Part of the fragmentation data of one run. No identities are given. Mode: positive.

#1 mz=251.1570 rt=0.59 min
110.0746 [1000]
195.1197 [395]
98.0647 [371]
125.0737 [309]
93.0479 [299]
83.0645 [265]
167.1220 [242]
111.0748 [156]
81.0491 [149]
82.0555 [114]
167.9237 [101]
165.0839 [89]
190.0640 [70]
178.1379 [59]
122.1014 [57]
207.0901 [53]
154.0733 [49]
117.0482 [46]

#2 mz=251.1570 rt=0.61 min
195.1178 [1000]
110.0748 [917]
125.0743 [699]
98.0630 [546]
167.1227 [540]
93.0480 [238]
83.0633 [185]
70.0679 [181]
122.0996 [135]
82.0565 [106]
178.1380 [100]
81.0481 [68]
95.0640 [66]
111.0754 [60]
154.0796 [53]
97.0800 [46]
194.1335 [34]

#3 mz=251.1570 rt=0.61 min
195.1176 [1000]
125.0744 [676]
110.0747 [662]
167.1220 [596]
98.0634 [563]
93.0481 [233]
70.0686 [171]
83.0631 [158]
122.0993 [124]
154.0765 [74]
81.0482 [71]
95.0632 [70]
178.1378 [68]
97.0796 [52]
111.0771 [46]
196.1216 [39]
82.0559 [38]
194.1348 [33]

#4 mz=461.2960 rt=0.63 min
110.0748 [1000]
178.1387 [351]
223.1606 [222]
251.1543 [74]
93.0479 [69]
95.0633 [49]
111.0764 [46]
70.0682 [41]
83.0636 [38]
138.0701 [37]
206.1350 [34]

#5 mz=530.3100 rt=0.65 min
127.0903 [1000]
229.1604 [851]
70.0684 [622]
155.0858 [562]
120.0844 [282]
230.1635 [93]
217.1380 [83]
183.1526 [77]
284.1452 [56]
256.1504 [45]
128.0943 [43]
156.0894 [38]

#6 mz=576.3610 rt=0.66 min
110.0750 [1000]
183.1541 [713]
223.1607 [658]
178.1385 [568]
251.1562 [288]
211.1497 [264]
116.0742 [154]
70.0682 [106]
224.1635 [74]
184.1569 [72]
206.1347 [66]
138.0706 [59]
229.1604 [56]
179.1417 [47]
86.0999 [47]
111.0778 [41]
95.0637 [41]
93.0486 [38]

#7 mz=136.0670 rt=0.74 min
119.0388 [1000]
92.0277 [423]
136.0650 [102]
94.0438 [58]
120.0423 [48]
91.0573 [35]
65.0165 [31]

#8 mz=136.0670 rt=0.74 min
119.0388 [1000]
92.0271 [521]
136.0656 [158]
94.0436 [73]
120.0403 [50]
65.0171 [36]
91.0579 [33]
109.0557 [31]

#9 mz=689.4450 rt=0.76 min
229.1596 [1000]
223.1602 [486]
110.0745 [451]
251.1559 [375]
178.1378 [210]
183.1534 [139]
230.1617 [114]
211.1495 [70]
70.0684 [56]
252.1557 [43]
206.1340 [36]
224.1627 [33]
138.0691 [33]

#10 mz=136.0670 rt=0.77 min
119.0383 [1000]
92.0274 [323]
136.0655 [132]
94.0424 [68]
120.0432 [52]
110.0379 [38]

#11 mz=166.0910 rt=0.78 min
103.0575 [1000]
120.0841 [433]
77.0415 [395]
115.0577 [282]
91.0573 [167]
104.0611 [60]
93.0729 [58]
78.0455 [54]
79.0575 [48]

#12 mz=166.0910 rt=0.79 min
103.0574 [1000]
120.0842 [452]
77.0424 [411]
115.0582 [272]
91.0572 [178]
104.0606 [83]
93.0733 [68]
102.0489 [41]
119.0772 [37]
79.0585 [35]
121.0874 [31]

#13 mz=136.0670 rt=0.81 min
119.0389 [1000]
92.0277 [365]
136.0665 [122]
91.0581 [95]
94.0440 [75]
65.0150 [57]
120.0396 [48]
107.0514 [42]
93.0337 [36]

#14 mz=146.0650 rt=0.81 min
91.0575 [1000]
117.0606 [415]
118.0678 [212]
89.0420 [146]
90.0500 [132]
77.0421 [100]
92.0604 [65]
78.0451 [60]
103.0557 [53]
116.0608 [39]
104.0600 [37]
65.0414 [32]

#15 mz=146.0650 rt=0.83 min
91.0575 [1000]
117.0610 [330]
118.0680 [153]
89.0427 [133]
77.0414 [117]
90.0486 [117]
92.0605 [84]
78.0456 [83]
103.0559 [52]
116.0608 [37]

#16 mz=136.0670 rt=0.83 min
119.0387 [1000]
92.0268 [420]
136.0649 [141]
91.0560 [81]
94.0437 [69]
67.0331 [59]
120.0397 [48]
110.0317 [46]
107.0525 [46]

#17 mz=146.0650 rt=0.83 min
91.0572 [1000]
117.0611 [357]
89.0419 [192]
118.0670 [181]
77.0414 [160]
90.0485 [110]
92.0598 [72]
103.0545 [50]
65.0424 [45]
78.0462 [44]
104.0617 [37]
119.0709 [31]

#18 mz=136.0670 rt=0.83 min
119.0394 [1000]
92.0280 [362]
136.0661 [182]
91.0578 [143]
120.0453 [59]
94.0441 [48]
93.0301 [41]
65.0173 [41]
82.0433 [32]

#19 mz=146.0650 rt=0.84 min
91.0578 [1000]
117.0604 [388]
118.0676 [174]
89.0413 [163]
77.0411 [131]
90.0490 [116]
78.0457 [83]
92.0618 [75]
116.0558 [47]
103.0555 [45]
65.0406 [36]
104.0628 [31]

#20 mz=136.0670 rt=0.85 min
119.0384 [1000]
92.0280 [453]
136.0660 [170]
91.0574 [120]
94.0412 [96]
120.0417 [54]
65.0175 [33]

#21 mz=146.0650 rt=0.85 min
91.0572 [1000]
117.0610 [259]
118.0681 [174]
89.0423 [157]
77.0422 [136]
90.0504 [76]
78.0446 [70]
92.0617 [57]
65.0422 [51]
104.0601 [40]
116.0588 [36]

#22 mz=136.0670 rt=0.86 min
119.0388 [1000]
92.0278 [400]
91.0584 [188]
94.0435 [87]
136.0653 [82]
65.0169 [67]
107.0523 [58]
110.0384 [48]
67.0329 [46]
120.0413 [41]

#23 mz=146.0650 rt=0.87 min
91.0575 [1000]
117.0611 [464]
77.0422 [213]
118.0686 [211]
89.0428 [184]
90.0495 [120]
78.0460 [92]
92.0586 [82]
116.0605 [62]
104.0615 [56]
65.0406 [55]
146.0653 [36]
103.0569 [34]
144.0800 [34]

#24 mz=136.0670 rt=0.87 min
119.0389 [1000]
92.0282 [375]
91.0599 [171]
136.0663 [151]
94.0430 [136]
110.0369 [83]
77.0392 [70]
82.0424 [50]
65.0150 [47]
67.0322 [41]
92.0616 [37]
109.0538 [33]
120.0409 [33]

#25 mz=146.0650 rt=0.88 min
91.0572 [1000]
117.0615 [308]
77.0422 [198]
118.0689 [177]
89.0418 [176]
90.0498 [113]
92.0612 [87]
78.0454 [61]
104.0603 [45]
65.0415 [35]
103.0577 [34]

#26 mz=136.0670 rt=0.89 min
119.0384 [1000]
92.0282 [426]
91.0556 [209]
136.0657 [157]
110.0375 [108]
94.0437 [107]
107.0527 [83]
77.0433 [63]
91.0474 [48]
65.0447 [47]
83.0262 [38]
67.0319 [36]
120.0420 [32]

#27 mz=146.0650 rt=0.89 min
91.0575 [1000]
117.0601 [349]
77.0414 [255]
89.0420 [178]
118.0680 [165]
90.0497 [129]
146.0620 [104]
78.0455 [86]
103.0572 [74]
92.0624 [57]
65.0411 [37]
101.0408 [36]

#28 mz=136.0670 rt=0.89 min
119.0393 [1000]
92.0283 [325]
91.0563 [221]
136.0646 [168]
110.0364 [167]
94.0458 [143]
82.0428 [77]
107.0570 [69]
77.0418 [58]
120.0447 [50]
105.0338 [39]
92.0610 [37]

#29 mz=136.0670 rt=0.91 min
119.0386 [1000]
91.0570 [356]
92.0268 [342]
94.0441 [223]
110.0383 [164]
136.0640 [148]
82.0447 [113]
77.0415 [95]
105.0380 [83]
113.0397 [65]
108.0580 [50]
107.0665 [46]
79.0548 [40]
65.0183 [36]

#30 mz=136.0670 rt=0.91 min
119.0382 [1000]
92.0289 [420]
91.0581 [190]
136.0646 [167]
94.0444 [129]
110.0371 [126]
83.0267 [101]
82.0421 [62]
67.0332 [57]
55.0303 [54]
107.0559 [45]
108.0719 [32]

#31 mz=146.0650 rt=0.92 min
91.0572 [1000]
117.0606 [314]
77.0420 [261]
118.0663 [228]
90.0485 [158]
89.0415 [117]
78.0452 [110]
92.0605 [105]
146.0650 [97]
104.0602 [67]
103.0565 [55]
65.0409 [39]
101.0427 [35]

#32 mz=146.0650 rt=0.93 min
91.0576 [1000]
117.0612 [336]
77.0416 [254]
118.0672 [164]
92.0613 [108]
89.0425 [104]
90.0482 [96]
146.0633 [88]
104.0620 [88]
78.0452 [87]
103.0580 [70]
128.0535 [58]
119.0773 [36]

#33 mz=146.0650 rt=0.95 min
91.0576 [1000]
117.0615 [289]
77.0413 [281]
118.0683 [209]
89.0420 [189]
146.0649 [128]
90.0498 [110]
104.0603 [97]
78.0447 [97]
92.0604 [93]
101.0394 [35]
103.0588 [34]
65.0398 [33]

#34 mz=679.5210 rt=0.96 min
210.1548 [1000]
679.5229 [923]
209.1695 [793]
100.1152 [374]
182.1582 [276]
661.5105 [188]
336.2354 [174]
326.2861 [174]
452.3674 [144]
226.1974 [138]
435.3428 [131]
552.4571 [85]
211.1558 [77]
436.3318 [77]
228.1664 [73]
337.2254 [69]
453.3581 [66]
309.2582 [64]

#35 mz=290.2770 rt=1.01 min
88.0789 [1000]
242.2533 [647]
118.0897 [122]
243.2570 [114]
74.0634 [35]
89.0812 [32]

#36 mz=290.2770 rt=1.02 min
88.0790 [1000]
242.2533 [675]
118.0899 [132]
243.2568 [113]
74.0633 [44]
89.0824 [34]

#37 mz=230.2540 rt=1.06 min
125.0758 [1000]
181.1041 [544]
70.0689 [246]
126.0786 [221]
91.0571 [216]
118.0450 [164]
71.0686 [149]
115.0564 [135]
184.1005 [131]
153.1076 [130]
84.0478 [126]
182.1068 [117]
72.0851 [102]
71.0906 [91]
132.1049 [84]
143.0728 [83]
85.0460 [81]
172.0738 [81]

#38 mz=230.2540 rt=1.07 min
125.0752 [1000]
181.1001 [916]
70.0683 [409]
84.0468 [315]
115.0568 [237]
230.2520 [201]
126.0790 [177]
182.1020 [166]
68.0529 [165]
98.0636 [109]
72.0806 [103]
91.0569 [98]
143.0773 [88]
81.0763 [84]
86.1009 [83]
80.0508 [82]
184.1026 [79]
170.0646 [78]

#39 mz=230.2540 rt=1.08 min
125.0736 [1000]
70.0691 [411]
181.1015 [394]
182.0995 [208]
84.0465 [165]
126.0776 [146]
115.0598 [144]
212.2443 [116]
167.0671 [112]
132.0860 [112]
118.0646 [87]
142.0633 [85]
103.0559 [81]
130.0685 [68]
143.0761 [67]
146.0645 [65]
98.0645 [61]
62.0597 [57]

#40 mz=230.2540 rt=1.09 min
125.0744 [1000]
181.1021 [391]
70.0678 [239]
153.1042 [177]
182.9302 [147]
84.0467 [143]
91.0582 [131]
126.0785 [120]
72.0774 [103]
143.0755 [85]
71.0891 [70]
182.1077 [64]
98.0622 [60]
130.0706 [60]
182.0919 [51]
103.0590 [46]
136.0787 [46]
129.0731 [42]

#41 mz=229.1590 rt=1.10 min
125.0755 [1000]
181.1016 [503]
70.0681 [401]
84.0470 [160]
142.0733 [114]
126.0775 [89]
153.1044 [67]
85.0441 [57]
98.0637 [53]
103.0567 [51]
97.0814 [47]
176.0924 [43]
118.0419 [39]
72.0823 [32]
80.0499 [31]
86.0973 [31]
168.0797 [30]

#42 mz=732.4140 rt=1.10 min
136.0791 [1000]
115.0897 [736]
226.1239 [523]
102.0579 [401]
84.0482 [340]
70.0691 [263]
86.1002 [227]
249.1631 [216]
620.3143 [136]
247.1165 [134]
389.1875 [116]
141.1051 [108]
661.4229 [104]
231.1017 [102]
91.0584 [97]
290.2764 [96]
101.0742 [94]
203.1069 [90]

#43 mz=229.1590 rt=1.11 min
125.0738 [1000]
181.1012 [475]
70.0700 [239]
84.0486 [159]
153.1039 [98]
182.1035 [48]
126.0754 [46]
98.0639 [39]
156.0847 [37]
184.0991 [36]
85.0444 [34]
143.0781 [32]
117.0588 [32]

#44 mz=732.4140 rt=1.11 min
136.0794 [1000]
115.0892 [935]
226.1230 [560]
84.0476 [361]
70.0679 [321]
102.0589 [292]
119.0522 [186]
86.0999 [176]
249.1661 [174]
290.2797 [143]
101.0722 [138]
141.1071 [138]
247.1158 [137]
91.0577 [127]
278.1525 [125]
254.2489 [123]
523.2598 [122]
231.1039 [121]

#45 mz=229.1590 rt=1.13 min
125.0737 [1000]
181.1031 [555]
70.0681 [317]
153.1068 [161]
84.0473 [100]
91.0573 [57]
98.0654 [55]
126.0802 [48]
143.0699 [48]
97.0794 [46]
181.1409 [43]
140.0529 [41]
77.0387 [40]
183.0907 [36]
120.0464 [35]
154.0697 [35]

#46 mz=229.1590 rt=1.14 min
125.0749 [1000]
70.0683 [360]
181.1005 [277]
84.0477 [112]
141.1062 [93]
153.1078 [89]
98.0639 [71]
85.0486 [64]
114.0563 [56]
95.0330 [54]
182.1024 [52]
115.0501 [44]
96.0824 [43]
74.0644 [43]
130.0686 [42]
131.0473 [40]
101.0395 [37]
143.0769 [36]

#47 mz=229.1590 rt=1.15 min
125.0735 [1000]
70.0677 [843]
181.1020 [704]
115.0578 [404]
153.1057 [327]
116.0499 [201]
130.0667 [151]
150.0918 [139]
86.1011 [135]
203.1161 [133]
96.0839 [130]
85.0461 [126]
113.1105 [108]
98.0653 [104]
87.1012 [101]
143.0807 [99]
183.0957 [99]
171.0806 [95]

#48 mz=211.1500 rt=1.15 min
70.0686 [1000]
140.0529 [829]
98.0632 [607]
154.0772 [401]
167.0649 [393]
86.1003 [307]
80.0477 [188]
138.1322 [187]
155.0835 [139]
71.0729 [103]
98.0483 [78]
122.0849 [78]
113.0417 [74]
114.0990 [71]
72.0454 [65]
108.0683 [62]
108.0860 [61]
125.0754 [61]

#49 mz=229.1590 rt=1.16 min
70.0677 [1000]
125.0749 [787]
84.0467 [489]
115.0566 [340]
181.0986 [308]
91.0554 [273]
169.0707 [238]
86.0983 [228]
153.1061 [156]
141.0673 [149]
116.0666 [124]
72.0829 [119]
182.1062 [117]
113.1091 [114]
85.0447 [109]
185.0805 [109]
164.0527 [107]
130.9795 [104]

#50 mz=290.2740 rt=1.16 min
88.0796 [1000]
242.2521 [961]
130.0695 [203]
243.2514 [163]
143.0748 [146]
132.0507 [101]
128.0546 [98]
118.0898 [90]
189.0629 [70]
146.0594 [65]
136.0804 [63]
118.0716 [61]
132.0820 [61]
157.0898 [58]
119.0471 [58]
247.0926 [58]
158.0615 [54]
105.0740 [53]

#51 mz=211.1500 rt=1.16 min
70.0689 [1000]
140.0520 [920]
167.0629 [715]
138.1299 [640]
98.0603 [581]
86.0978 [393]
154.0740 [384]
114.0956 [363]
153.0682 [297]
96.0865 [143]
185.0758 [124]
113.0427 [123]
169.0775 [113]
115.0567 [109]
72.0456 [108]
166.0569 [105]
126.1301 [94]
130.0695 [88]

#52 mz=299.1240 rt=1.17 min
130.0686 [1000]
154.0686 [302]
143.0758 [273]
269.1137 [152]
255.1018 [116]
270.1176 [102]
271.1285 [80]
254.1013 [70]
131.0725 [55]
256.1064 [54]
155.0744 [46]
128.0536 [39]
142.0663 [37]
144.0814 [36]
182.0668 [33]
136.0795 [32]
115.0569 [31]

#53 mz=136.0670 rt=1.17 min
119.0401 [1000]
92.0263 [657]
67.0281 [292]
77.0413 [166]
80.9785 [156]
91.0605 [131]
107.0519 [102]
93.0279 [100]
120.0365 [100]
78.0445 [99]
65.0202 [90]
92.0586 [83]
78.9901 [71]
120.0228 [48]
94.0464 [47]
95.0474 [47]
109.0524 [43]
121.0791 [43]

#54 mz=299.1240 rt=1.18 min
130.0685 [1000]
143.0769 [277]
154.0695 [252]
269.1130 [167]
131.0722 [94]
254.1035 [78]
256.1069 [72]
155.0746 [68]
270.1170 [68]
271.1268 [60]
255.1014 [59]
128.0532 [53]
142.0700 [36]
115.0568 [35]
268.1058 [33]
182.0639 [30]

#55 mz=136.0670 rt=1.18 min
119.0403 [1000]
92.0274 [993]
94.0447 [311]
80.9779 [261]
136.0656 [180]
91.0560 [142]
107.0510 [139]
66.0388 [114]
66.0172 [103]
80.9840 [78]
113.0362 [78]
74.0015 [71]
109.0522 [68]
120.0312 [68]
65.0163 [64]
82.0687 [59]
93.0111 [57]
93.0616 [55]

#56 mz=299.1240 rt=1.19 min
130.0689 [1000]
143.0769 [268]
154.0684 [244]
269.1110 [189]
255.1025 [87]
256.1059 [84]
271.1272 [79]
131.0708 [78]
270.1173 [77]
254.1007 [68]
144.0816 [40]
128.0536 [37]
155.0729 [36]
115.0589 [35]
127.0591 [32]

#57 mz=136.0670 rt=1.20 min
119.0383 [1000]
92.0278 [562]
91.0596 [381]
80.9791 [369]
98.9871 [188]
94.0417 [152]
107.0529 [129]
136.0635 [124]
65.0160 [107]
65.0403 [107]
62.9640 [64]
67.0303 [62]
93.0491 [62]
109.0518 [62]
120.0203 [62]
93.0590 [56]
120.0452 [55]
82.0411 [52]

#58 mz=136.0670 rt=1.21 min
119.0387 [1000]
80.9764 [484]
136.0657 [215]
92.0300 [207]
91.0566 [191]
98.9881 [174]
92.0221 [112]
120.0881 [112]
65.0162 [108]
94.0449 [97]
91.0631 [82]
77.0396 [73]
69.0383 [65]
96.0500 [60]
65.0297 [56]
107.0536 [52]
78.9830 [49]
93.0304 [49]

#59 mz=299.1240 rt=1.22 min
130.0686 [1000]
154.0687 [333]
143.0767 [252]
269.1123 [205]
255.1011 [105]
254.1030 [95]
256.1064 [83]
270.1169 [80]
131.0710 [69]
271.1284 [67]
128.0552 [64]
127.0573 [43]
115.0581 [38]
142.0688 [36]
268.1029 [32]

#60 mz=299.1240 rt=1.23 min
130.0686 [1000]
143.0773 [279]
154.0691 [273]
269.1123 [167]
255.1043 [87]
131.0707 [77]
256.1064 [70]
270.1187 [67]
254.1033 [62]
271.1268 [53]
127.0573 [39]
182.0643 [39]
128.0532 [35]
144.0787 [34]
142.0695 [31]
155.0719 [30]

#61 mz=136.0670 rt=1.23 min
119.0396 [1000]
80.9772 [426]
92.0289 [321]
91.0633 [269]
136.0678 [177]
120.0480 [129]
98.9884 [116]
107.0519 [99]
67.0308 [61]
120.0809 [61]
118.0418 [59]
93.0498 [57]
66.0460 [55]
91.0522 [54]
92.0486 [46]
94.0464 [46]
110.0383 [46]
119.0765 [46]

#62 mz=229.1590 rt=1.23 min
70.0653 [1000]
125.0709 [415]
146.0555 [415]
115.0563 [291]
91.0585 [269]
103.0575 [269]
86.0996 [247]
118.0704 [237]
67.0433 [222]
116.0751 [205]
130.0659 [205]
85.0391 [154]
144.0495 [130]
128.0510 [120]
69.0757 [110]
140.0549 [107]
181.0760 [105]
183.1099 [83]

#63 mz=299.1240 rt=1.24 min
130.0688 [1000]
154.0695 [334]
143.0767 [312]
269.1125 [169]
271.1275 [96]
254.1002 [84]
131.0726 [81]
256.1039 [69]
270.1206 [64]
255.1031 [59]
128.0544 [46]
127.0576 [40]
142.0679 [38]
182.0616 [37]
144.0799 [34]
115.0590 [33]
155.0708 [31]

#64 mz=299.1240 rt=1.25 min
130.0686 [1000]
154.0687 [265]
143.0770 [254]
269.1126 [162]
254.1016 [80]
131.0726 [78]
256.1038 [72]
270.1180 [69]
255.1002 [69]
271.1277 [59]
127.0571 [40]
142.0671 [34]
128.0542 [32]
115.0576 [30]
182.0637 [30]

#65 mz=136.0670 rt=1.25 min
119.0376 [1000]
80.9763 [750]
91.0556 [247]
92.0275 [247]
107.0512 [244]
79.0567 [98]
76.0169 [85]
77.0461 [82]
65.0395 [71]
62.9674 [64]
92.0611 [62]
98.9654 [62]
98.9874 [60]
94.0455 [53]
95.0641 [53]
120.0419 [53]
121.0791 [53]

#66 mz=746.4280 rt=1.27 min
115.0900 [1000]
226.1229 [756]
136.0791 [742]
84.0471 [391]
70.0677 [361]
102.0600 [309]
86.1004 [295]
254.2535 [275]
249.1657 [268]
198.1290 [206]
247.1120 [194]
203.1062 [163]
389.1840 [155]
523.2592 [120]
116.0918 [113]
620.3148 [108]
244.1285 [102]
643.4094 [98]

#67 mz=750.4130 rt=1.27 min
115.0893 [1000]
102.0569 [630]
84.0478 [582]
136.0791 [378]
268.2683 [303]
567.2947 [284]
70.0677 [245]
454.2070 [166]
116.0864 [149]
730.3519 [144]
226.1216 [144]
208.1085 [138]
291.1476 [138]
119.0536 [114]
568.2915 [103]
681.0051 [96]
659.3221 [83]
86.0992 [78]

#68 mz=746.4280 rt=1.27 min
115.0898 [1000]
226.1233 [916]
136.0799 [787]
84.0471 [527]
70.0687 [404]
102.0581 [390]
249.1649 [325]
254.2511 [281]
198.1255 [258]
86.1002 [251]
247.1154 [240]
169.1350 [226]
231.1019 [200]
384.2796 [195]
389.1856 [185]
246.1272 [180]
620.3126 [161]
661.4196 [156]

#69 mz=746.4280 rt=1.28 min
115.0898 [1000]
226.1237 [732]
136.0795 [490]
70.0675 [457]
249.1644 [367]
102.0582 [267]
84.0466 [212]
231.1033 [184]
247.1164 [177]
254.2536 [167]
198.1291 [159]
86.0995 [149]
169.1393 [122]
373.2169 [108]
229.1596 [103]
124.1154 [100]
389.1777 [100]
227.1276 [98]

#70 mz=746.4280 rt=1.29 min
115.0897 [1000]
226.1241 [833]
136.0781 [732]
84.0470 [420]
102.0581 [327]
70.0684 [306]
249.1656 [259]
198.1277 [238]
254.2507 [236]
247.1103 [172]
231.1036 [152]
246.1289 [141]
620.3175 [134]
86.1002 [130]
203.1083 [129]
124.1162 [119]
169.1387 [116]
264.1390 [110]

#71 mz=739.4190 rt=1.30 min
136.0786 [1000]
115.0897 [925]
226.1245 [613]
84.0486 [338]
70.0685 [322]
102.0578 [314]
249.1672 [282]
268.2694 [205]
86.1002 [195]
247.1167 [186]
91.0569 [129]
198.1273 [112]
675.4372 [111]
119.0517 [109]
231.1017 [106]
141.1051 [98]
302.1446 [97]
233.1359 [92]

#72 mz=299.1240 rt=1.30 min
130.0685 [1000]
154.0689 [300]
143.0763 [296]
269.1126 [170]
254.1016 [84]
256.1063 [83]
271.1278 [82]
131.0719 [81]
270.1211 [68]
255.1025 [56]
142.0674 [40]
127.0596 [34]

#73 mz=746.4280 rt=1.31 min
136.0807 [1000]
115.0889 [891]
70.0682 [739]
226.1232 [629]
102.0595 [490]
249.1634 [486]
247.1134 [282]
620.3149 [273]
84.0464 [239]
233.1243 [233]
209.0912 [195]
86.0981 [179]
278.1550 [173]
254.2482 [162]
246.1264 [161]
124.1182 [156]
523.2658 [142]
229.1562 [131]

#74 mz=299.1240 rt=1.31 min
130.0685 [1000]
154.0700 [325]
143.0776 [249]
269.1134 [189]
254.1011 [125]
255.1052 [88]
256.1023 [74]
271.1288 [73]
131.0723 [70]
270.1186 [65]
155.0740 [52]
142.0684 [50]
144.0800 [39]
128.0526 [39]
182.0664 [35]
268.1029 [35]
256.1181 [33]
127.0561 [32]
